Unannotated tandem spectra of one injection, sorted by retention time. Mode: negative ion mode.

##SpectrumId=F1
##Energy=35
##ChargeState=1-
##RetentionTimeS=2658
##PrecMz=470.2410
m/z & Height \\
183.1232 & 6.6 \\
192.0746 & 6.4 \\
202.1566 & 7.4 \\
227.0950 & 100.0 \\
241.9216 & 6.5 \\
259.1105 & 6.7 \\
260.1107 & 5.9 \\
295.2755 & 6.9 \\
297.3339 & 21.5 \\
339.1840 & 22.9 \\
426.2962 & 14.3 \\
436.4325 & 5.6 \\
452.3283 & 15.6 \\
453.3283 & 15.5 \\

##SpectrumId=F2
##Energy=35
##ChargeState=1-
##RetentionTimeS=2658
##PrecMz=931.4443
m/z & Height \\
465.3212 & 8.9 \\
645.5157 & 6.4 \\
688.4615 & 11.4 \\
689.4814 & 6.3 \\
829.5489 & 6.5 \\
868.5274 & 6.8 \\
886.5255 & 47.7 \\
887.5517 & 24.2 \\
895.5515 & 5.9 \\
900.5116 & 12.5 \\
901.4510 & 7.4 \\
912.4681 & 84.8 \\
913.4518 & 100.0 \\
914.5383 & 7.1 \\

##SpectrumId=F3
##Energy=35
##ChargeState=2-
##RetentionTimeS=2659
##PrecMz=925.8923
m/z & Height \\
899.2010 & 26.9 \\
908.1560 & 100.0 \\

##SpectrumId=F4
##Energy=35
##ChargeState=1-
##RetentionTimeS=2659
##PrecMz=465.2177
m/z & Height \\
147.9920 & 18.8 \\
156.9350 & 10.4 \\
186.0219 & 55.6 \\
187.0861 & 21.9 \\
205.0410 & 24.2 \\
243.1544 & 26.2 \\
244.1855 & 8.9 \\
259.1845 & 21.3 \\
277.2801 & 9.7 \\
291.1185 & 100.0 \\
292.1305 & 47.9 \\
421.2852 & 21.8 \\
422.3613 & 18.1 \\
448.2629 & 13.5 \\

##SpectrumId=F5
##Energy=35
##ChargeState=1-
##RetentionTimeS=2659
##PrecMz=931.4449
m/z & Height \\
465.3143 & 13.0 \\
644.4177 & 6.8 \\
688.5198 & 13.7 \\
868.4317 & 11.5 \\
869.5594 & 6.2 \\
886.5179 & 41.3 \\
887.5070 & 23.8 \\
894.4710 & 6.3 \\
895.3730 & 6.5 \\
900.2303 & 19.8 \\
901.4106 & 10.6 \\
912.4958 & 100.0 \\
913.4449 & 82.2 \\
914.3830 & 9.1 \\

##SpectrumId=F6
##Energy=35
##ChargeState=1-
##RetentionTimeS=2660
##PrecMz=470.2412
m/z & Height \\
192.0941 & 7.8 \\
201.9747 & 5.7 \\
227.0945 & 100.0 \\
242.1870 & 5.3 \\
259.1492 & 6.6 \\
260.1685 & 7.9 \\
295.1791 & 6.3 \\
297.2286 & 22.4 \\
339.2654 & 23.9 \\
408.4107 & 5.1 \\
426.3589 & 17.8 \\
436.3366 & 5.5 \\
452.3971 & 15.5 \\
453.3913 & 12.6 \\

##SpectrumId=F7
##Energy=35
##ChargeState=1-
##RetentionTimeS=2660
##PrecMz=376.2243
m/z & Height \\
147.0918 & 14.4 \\
164.0586 & 100.0 \\
211.1086 & 20.2 \\
228.2273 & 43.4 \\
245.2361 & 4.2 \\
332.2793 & 39.1 \\

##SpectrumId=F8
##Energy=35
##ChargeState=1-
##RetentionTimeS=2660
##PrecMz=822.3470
m/z & Height \\
804.3069 & 100.0 \\

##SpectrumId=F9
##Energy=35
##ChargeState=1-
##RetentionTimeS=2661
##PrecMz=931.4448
m/z & Height \\
465.3889 & 12.9 \\
644.5573 & 5.3 \\
688.5560 & 5.2 \\
868.4796 & 6.3 \\
869.4916 & 4.7 \\
886.6301 & 35.2 \\
887.6226 & 13.1 \\
895.5142 & 6.4 \\
899.6389 & 7.6 \\
900.5648 & 12.6 \\
901.4789 & 8.4 \\
912.4410 & 100.0 \\
913.4103 & 81.2 \\
914.4308 & 6.2 \\

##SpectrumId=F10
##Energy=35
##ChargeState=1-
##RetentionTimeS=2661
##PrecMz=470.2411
m/z & Height \\
192.1944 & 6.0 \\
202.0390 & 6.7 \\
227.0966 & 100.0 \\
240.1536 & 4.2 \\
242.0493 & 4.3 \\
259.1576 & 6.4 \\
260.1411 & 6.0 \\
297.2376 & 19.8 \\
339.1732 & 24.3 \\
408.3602 & 6.0 \\
426.3709 & 17.5 \\
436.3869 & 5.0 \\
452.3039 & 15.1 \\
453.2892 & 9.6 \\

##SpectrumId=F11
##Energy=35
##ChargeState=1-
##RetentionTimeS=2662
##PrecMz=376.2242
m/z & Height \\
147.0591 & 14.6 \\
164.0198 & 100.0 \\
211.0912 & 16.4 \\
228.1782 & 41.1 \\
332.3058 & 38.0 \\

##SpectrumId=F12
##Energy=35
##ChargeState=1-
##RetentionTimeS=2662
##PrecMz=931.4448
m/z & Height \\
465.3115 & 69.6 \\
688.7691 & 4.5 \\
869.3869 & 4.1 \\
870.4557 & 6.6 \\
887.4924 & 24.2 \\
888.5522 & 20.9 \\
895.5221 & 6.3 \\
896.4716 & 5.9 \\
901.4477 & 9.7 \\
902.5926 & 5.0 \\
913.4512 & 84.9 \\
914.4518 & 100.0 \\
915.6389 & 5.8 \\

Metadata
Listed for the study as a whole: food metagenome, blank sample
MS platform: LTQ-FT (Thermo Fisher Scientific)
Run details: organism: food metagenome; food: Natto
Study: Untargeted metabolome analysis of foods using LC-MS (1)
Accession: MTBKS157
